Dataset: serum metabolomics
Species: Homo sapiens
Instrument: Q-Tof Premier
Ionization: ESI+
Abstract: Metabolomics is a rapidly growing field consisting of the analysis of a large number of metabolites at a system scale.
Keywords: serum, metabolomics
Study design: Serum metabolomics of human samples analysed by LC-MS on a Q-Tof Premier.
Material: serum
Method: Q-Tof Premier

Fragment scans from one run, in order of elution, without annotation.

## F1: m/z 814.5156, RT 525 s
[104.108; 7 / 184.074; 83 / 185.074; 9 / 284.021; 4 / 296.020; 5 / 506.355; 12 / 507.363; 12 / 524.371; 65 / 525.375; 26 / 526.386; 5 / 526.669; 4 / 580.286; 30 / 582.284; 8 / 683.377; 6 / 683.409; 4 / 685.399; 4 / 763.351; 6 / 814.520; 100]

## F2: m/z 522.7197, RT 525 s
[86.101; 3 / 104.103; 13 / 184.072; 100 / 281.048; 6 / 365.309; 7 / 505.370; 8]

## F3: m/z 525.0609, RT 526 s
[86.099; 7 / 125.001; 14 / 184.073; 100 / 185.077; 49 / 507.367; 11]

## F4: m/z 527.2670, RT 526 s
[86.098; 6 / 125.001; 7 / 127.005; 4 / 184.074; 100 / 185.077; 57 / 186.078; 65 / 187.081; 15 / 342.310; 4 / 509.370; 12]

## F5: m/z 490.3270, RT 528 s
[81.068; 3 / 98.984; 4 / 184.072; 3 / 206.197; 4 / 275.276; 3 / 318.317; 64 / 319.963; 3 / 336.324; 55 / 336.716; 6 / 338.108; 3 / 416.262; 2 / 416.284; 2 / 416.302; 4 / 430.283; 3 / 449.294; 3 / 455.336; 5 / 472.311; 21 / 490.328; 100]

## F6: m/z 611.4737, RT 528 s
[104.108; 5 / 184.073; 37 / 506.361; 13 / 524.372; 100]

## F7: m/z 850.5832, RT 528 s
[487.280; 25 / 546.354; 100]

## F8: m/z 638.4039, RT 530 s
[86.099; 2 / 184.072; 67 / 185.077; 6 / 185.119; 3 / 518.258; 6 / 524.353; 3 / 524.386; 3 / 525.377; 17 / 620.302; 8 / 638.410; 100]

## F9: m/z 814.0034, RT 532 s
[104.108; 9 / 184.075; 21 / 370.368; 3 / 506.368; 20 / 522.292; 4 / 524.252; 4 / 524.375; 100 / 525.347; 4 / 525.382; 18 / 525.538; 4 / 579.294; 4 / 580.280; 9 / 580.308; 9 / 682.371; 3 / 683.388; 4 / 683.408; 8]

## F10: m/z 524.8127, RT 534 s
[60.084; 3 / 86.098; 11 / 104.108; 23 / 125.001; 17 / 166.064; 5 / 184.073; 100 / 185.077; 8 / 341.306; 9 / 447.288; 3 / 506.361; 29 / 507.364; 7]

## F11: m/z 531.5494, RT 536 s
[104.110; 31 / 125.002; 38 / 126.004; 12 / 127.003; 7 / 155.009; 21 / 166.059; 21 / 184.073; 100 / 185.075; 16 / 186.077; 18 / 187.077; 9 / 210.921; 6 / 213.932; 33 / 251.954; 10 / 271.981; 53 / 341.314; 33 / 342.315; 15 / 471.311; 14 / 524.371; 48]

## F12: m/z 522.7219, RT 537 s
[88.114; 100 / 88.971; 5 / 104.109; 14 / 184.074; 41 / 192.957; 4 / 193.004; 5 / 193.015; 18 / 283.264; 5 / 284.258; 10 / 341.302; 12 / 459.220; 38 / 460.217; 12 / 492.303; 16 / 504.344; 7 / 504.451; 7 / 505.327; 7 / 506.347; 16 / 507.361; 7]

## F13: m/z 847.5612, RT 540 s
[184.074; 51 / 185.076; 6 / 634.407; 2 / 635.408; 5 / 646.401; 3 / 647.406; 12 / 673.424; 2 / 691.443; 2 / 795.544; 2 / 811.537; 2 / 829.541; 14 / 847.554; 100]

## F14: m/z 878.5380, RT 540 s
[184.074; 55 / 694.479; 4 / 695.485; 100 / 819.471; 90 / 819.542; 3 / 842.542; 7 / 860.540; 24 / 860.580; 8]

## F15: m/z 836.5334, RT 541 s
[184.073; 46 / 281.052; 3 / 653.471; 4 / 777.456; 2 / 800.505; 2 / 800.535; 3 / 818.533; 42 / 836.543; 100]

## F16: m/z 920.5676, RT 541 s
[184.073; 2 / 719.492; 1 / 737.495; 27 / 861.485; 29 / 874.508; 1 / 903.666; 1 / 920.559; 100]

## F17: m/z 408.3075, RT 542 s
[81.020; 28 / 94.028; 12 / 122.057; 4 / 136.074; 5 / 150.090; 11 / 164.105; 12 / 178.121; 17 / 192.136; 12 / 206.151; 16 / 220.165; 5 / 221.176; 45 / 248.161; 7 / 250.178; 100 / 266.172; 16 / 362.306; 7]

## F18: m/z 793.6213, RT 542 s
[81.020; 6 / 150.089; 4 / 178.119; 5 / 184.074; 6 / 206.150; 6 / 220.167; 14 / 221.176; 100 / 222.182; 8 / 236.164; 4 / 248.163; 6 / 249.169; 6 / 250.178; 89 / 266.172; 37 / 294.164; 8 / 334.311; 4 / 355.068; 5 / 362.299; 42 / 408.308; 96]

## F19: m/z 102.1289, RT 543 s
[53.006; 5 / 57.073; 8 / 58.068; 75 / 60.047; 14 / 60.085; 79 / 61.032; 10 / 61.043; 20 / 61.070; 5 / 72.083; 4 / 74.100; 32 / 102.130; 100]

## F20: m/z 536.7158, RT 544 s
[147.066; 18 / 148.074; 14 / 184.073; 17 / 207.032; 9 / 248.986; 9 / 281.051; 100 / 282.049; 72 / 308.114; 16 / 326.968; 23 / 327.959; 8 / 327.972; 17 / 342.033; 9 / 364.168; 10 / 415.371; 8 / 416.036; 40 / 420.250; 14 / 476.300; 21 / 504.107; 19]

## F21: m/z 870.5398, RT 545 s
[184.074; 68 / 632.387; 5 / 672.419; 4 / 677.485; 5 / 687.478; 5 / 716.449; 4 / 808.554; 4 / 811.464; 9 / 818.527; 2 / 834.530; 4 / 836.546; 2 / 852.540; 35 / 870.550; 100]

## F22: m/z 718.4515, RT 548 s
[125.002; 3 / 184.073; 71 / 185.080; 5 / 266.995; 3 / 281.047; 11 / 282.060; 3 / 283.048; 4 / 355.057; 3 / 355.070; 7 / 356.073; 3 / 478.311; 3 / 524.353; 2 / 538.379; 3 / 560.369; 4 / 700.450; 8 / 716.314; 3 / 718.459; 100]

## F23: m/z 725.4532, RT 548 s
[184.072; 25 / 267.003; 33 / 281.051; 46 / 282.051; 21 / 283.053; 31 / 355.073; 100 / 356.095; 17 / 357.052; 17 / 357.060; 13 / 465.359; 55 / 538.368; 19 / 538.392; 32 / 539.394; 26 / 540.389; 15 / 542.385; 34 / 542.455; 50 / 666.364; 16 / 725.447; 92]

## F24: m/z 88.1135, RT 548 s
[53.005; 34 / 53.042; 5 / 54.042; 9 / 55.054; 14 / 55.061; 37 / 56.053; 52 / 58.029; 5 / 68.006; 5 / 70.067; 100 / 73.051; 48 / 88.115; 100]

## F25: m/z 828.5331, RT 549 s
[184.074; 47 / 560.369; 2 / 792.509; 8 / 810.528; 28 / 828.539; 100]

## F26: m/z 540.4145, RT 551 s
[86.098; 7 / 104.108; 28 / 105.112; 9 / 125.000; 9 / 184.074; 100 / 185.076; 40 / 186.077; 27 / 357.328; 6 / 520.372; 3 / 522.386; 54]

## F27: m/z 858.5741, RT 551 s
[184.074; 25 / 185.076; 1 / 506.354; 1 / 675.458; 9 / 799.449; 9 / 806.560; 1 / 822.554; 5 / 823.551; 1 / 840.572; 17 / 858.583; 100]

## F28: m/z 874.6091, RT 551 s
[184.074; 73 / 506.361; 4 / 678.435; 3 / 688.456; 5 / 691.460; 6 / 815.455; 10 / 820.549; 15 / 838.556; 33 / 856.572; 100]

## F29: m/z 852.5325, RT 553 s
[184.074; 24 / 581.382; 2 / 669.469; 45 / 705.375; 3 / 764.444; 7 / 793.462; 47 / 816.544; 8 / 834.543; 13 / 852.536; 100]

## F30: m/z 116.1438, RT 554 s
[58.068; 24 / 72.084; 8 / 74.099; 100 / 116.146; 76]

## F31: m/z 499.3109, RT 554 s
[71.088; 3 / 98.986; 5 / 155.010; 49 / 267.270; 9 / 341.306; 100 / 421.272; 91]

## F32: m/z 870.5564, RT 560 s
[184.073; 85 / 686.475; 3 / 687.485; 14 / 811.475; 10 / 852.550; 100 / 853.545; 7 / 870.555; 64]

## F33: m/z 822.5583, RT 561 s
[184.073; 83 / 804.549; 100 / 805.543; 7 / 822.558; 34]

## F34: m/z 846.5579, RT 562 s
[184.073; 89 / 663.490; 16 / 787.483; 12 / 828.551; 100 / 829.551; 6 / 846.558; 53]

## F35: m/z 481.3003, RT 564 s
[57.073; 4 / 61.042; 3 / 71.087; 5 / 81.070; 3 / 95.086; 4 / 97.101; 3 / 98.985; 8 / 109.101; 3 / 155.010; 100 / 249.259; 4 / 267.265; 19 / 421.272; 98]

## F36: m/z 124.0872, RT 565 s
[57.937; 23 / 83.061; 18 / 98.963; 4 / 124.089; 100]

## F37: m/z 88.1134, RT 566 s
[53.013; 14 / 53.039; 4 / 54.040; 24 / 55.061; 45 / 56.053; 100 / 58.072; 4 / 67.993; 4 / 70.068; 70 / 73.053; 30 / 88.113; 59]

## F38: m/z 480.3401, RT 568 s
[123.114; 4 / 184.076; 3 / 308.328; 100 / 326.342; 39 / 406.300; 8 / 420.355; 4 / 462.333; 20 / 462.357; 7 / 480.344; 71]

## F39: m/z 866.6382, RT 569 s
[184.073; 65 / 740.486; 20 / 830.567; 100 / 831.564; 5 / 848.578; 77 / 849.574; 4]

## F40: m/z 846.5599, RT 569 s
[184.073; 83 / 663.487; 3 / 828.552; 100 / 829.538; 7 / 846.562; 52]

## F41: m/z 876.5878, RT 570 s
[184.074; 38 / 185.076; 2 / 524.369; 3 / 654.378; 1 / 693.462; 4 / 817.458; 6 / 822.551; 1 / 858.582; 18 / 876.591; 100]

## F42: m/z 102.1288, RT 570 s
[53.006; 4 / 57.074; 5 / 58.068; 93 / 60.084; 100 / 61.030; 3 / 61.042; 12 / 72.083; 7 / 74.098; 26 / 102.130; 93]

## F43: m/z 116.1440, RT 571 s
[58.068; 28 / 72.084; 9 / 74.099; 100 / 116.146; 71]

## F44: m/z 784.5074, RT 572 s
[184.073; 54 / 203.145; 3 / 219.174; 100 / 766.540; 97 / 784.514; 59]

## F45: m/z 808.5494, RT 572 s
[184.074; 60 / 790.551; 100 / 808.546; 54]

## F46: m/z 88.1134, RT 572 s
[53.007; 23 / 54.040; 6 / 55.058; 10 / 56.052; 39 / 60.049; 16 / 60.063; 5 / 70.067; 56 / 88.114; 100]

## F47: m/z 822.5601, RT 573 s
[184.073; 82 / 804.550; 100 / 805.539; 4 / 822.560; 51]

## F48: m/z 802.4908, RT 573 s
[184.073; 13 / 219.175; 100 / 220.179; 41 / 784.574; 16 / 785.526; 6]

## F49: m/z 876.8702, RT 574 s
[184.074; 100 / 185.076; 10 / 186.078; 3 / 485.358; 3 / 486.362; 3 / 524.368; 7 / 676.442; 4 / 693.473; 7 / 758.474; 3 / 817.457; 7 / 822.548; 3 / 824.581; 5 / 840.570; 5 / 842.578; 3 / 858.583; 57 / 859.579; 6]

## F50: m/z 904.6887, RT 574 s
[721.500; 83 / 722.494; 4 / 818.492; 3 / 845.490; 100 / 846.495; 4 / 887.654; 4 / 904.680; 27]

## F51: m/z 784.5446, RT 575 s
[184.073; 59 / 766.539; 100 / 767.538; 3 / 784.538; 35]

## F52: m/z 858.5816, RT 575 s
[184.073; 70 / 506.359; 6 / 674.436; 11 / 804.549; 4 / 806.568; 15 / 822.562; 22 / 823.564; 3 / 824.576; 7 / 840.573; 54 / 858.581; 100]

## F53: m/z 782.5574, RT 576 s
[184.074; 52 / 599.461; 11 / 723.456; 10 / 764.548; 36 / 782.560; 100]

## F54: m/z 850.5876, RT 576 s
[184.074; 49 / 667.495; 4 / 791.482; 3 / 814.570; 4 / 832.582; 100 / 850.586; 52]

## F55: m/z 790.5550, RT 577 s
[184.073; 70 / 756.551; 100 / 757.562; 4 / 772.551; 13 / 790.550; 45]

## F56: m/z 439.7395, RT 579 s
[86.098; 17 / 122.973; 7 / 125.000; 22 / 163.016; 9 / 166.061; 7 / 168.979; 5 / 170.996; 5 / 184.073; 100 / 186.999; 5 / 200.992; 6 / 204.978; 5 / 215.012; 5 / 218.997; 5 / 227.034; 4 / 231.070; 5 / 383.149; 9 / 419.259; 11 / 430.742; 4]

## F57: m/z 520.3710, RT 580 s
[147.064; 5 / 281.047; 8 / 282.053; 14 / 327.960; 8 / 348.365; 65 / 366.374; 40 / 446.337; 10 / 502.367; 23 / 502.402; 2 / 520.375; 100]

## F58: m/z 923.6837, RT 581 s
[184.074; 29 / 355.067; 5 / 804.552; 100 / 805.557; 4 / 822.557; 57]

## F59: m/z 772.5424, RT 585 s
[184.074; 48 / 754.537; 16 / 772.549; 100]

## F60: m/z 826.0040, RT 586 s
[184.074; 100 / 185.077; 15 / 186.078; 5 / 637.480; 4 / 807.570; 93 / 808.575; 89]

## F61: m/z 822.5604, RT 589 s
[86.098; 3 / 125.001; 4 / 184.073; 100 / 637.478; 3 / 638.485; 8 / 639.490; 36 / 762.475; 4 / 763.481; 42 / 804.551; 82 / 805.544; 5 / 806.625; 4 / 822.557; 55]

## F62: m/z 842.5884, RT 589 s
[184.073; 78 / 672.456; 5 / 806.569; 61 / 824.578; 100 / 842.585; 71]

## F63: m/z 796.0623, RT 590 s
[184.074; 100 / 611.461; 6 / 612.465; 19 / 613.475; 83 / 736.465; 14 / 737.468; 88 / 778.538; 70]

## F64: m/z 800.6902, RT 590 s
[184.074; 88 / 185.077; 25 / 186.078; 9 / 780.552; 4 / 782.560; 100 / 783.555; 5]

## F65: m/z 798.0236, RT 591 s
[125.001; 4 / 184.073; 100 / 778.100; 3 / 780.551; 93 / 782.597; 4 / 783.043; 4]

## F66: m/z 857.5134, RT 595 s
[184.072; 37 / 243.209; 5 / 267.215; 6 / 285.219; 9 / 313.274; 23 / 341.246; 9 / 597.483; 100 / 674.515; 26 / 675.504; 5 / 797.537; 8 / 798.507; 34 / 799.494; 6 / 813.585; 10 / 821.591; 8 / 822.576; 5 / 839.575; 6 / 839.611; 5 / 844.544; 7]

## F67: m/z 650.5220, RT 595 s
[184.073; 5 / 243.211; 6 / 261.222; 7 / 335.259; 12 / 337.275; 21 / 505.446; 4 / 523.444; 7 / 597.488; 28 / 615.497; 100]

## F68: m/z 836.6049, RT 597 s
[184.073; 60 / 485.323; 5 / 609.313; 10 / 653.472; 7 / 668.387; 14 / 777.447; 12 / 818.581; 100]

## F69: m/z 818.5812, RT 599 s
[184.073; 100 / 613.490; 8 / 635.474; 3 / 730.504; 7 / 759.436; 3 / 782.563; 4 / 784.581; 60 / 800.575; 61 / 818.580; 84]

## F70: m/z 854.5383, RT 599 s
[184.073; 40 / 185.077; 9 / 186.078; 7 / 836.595; 100]

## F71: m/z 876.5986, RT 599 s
[184.073; 44 / 858.597; 100 / 876.596; 45]

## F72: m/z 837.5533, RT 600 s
[184.073; 46 / 185.075; 6 / 778.460; 6 / 819.582; 100]

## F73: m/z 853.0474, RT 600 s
[184.073; 77 / 185.076; 18 / 186.078; 8 / 833.580; 4 / 834.590; 100 / 835.593; 87]

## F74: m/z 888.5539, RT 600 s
[595.428; 2 / 619.432; 8 / 687.466; 2 / 687.499; 4 / 689.514; 16 / 705.500; 15 / 721.453; 2 / 743.426; 10 / 761.483; 5 / 762.453; 1 / 802.494; 14 / 811.478; 4 / 813.498; 2 / 820.549; 4 / 829.482; 23 / 830.480; 1 / 870.559; 2 / 888.565; 100]
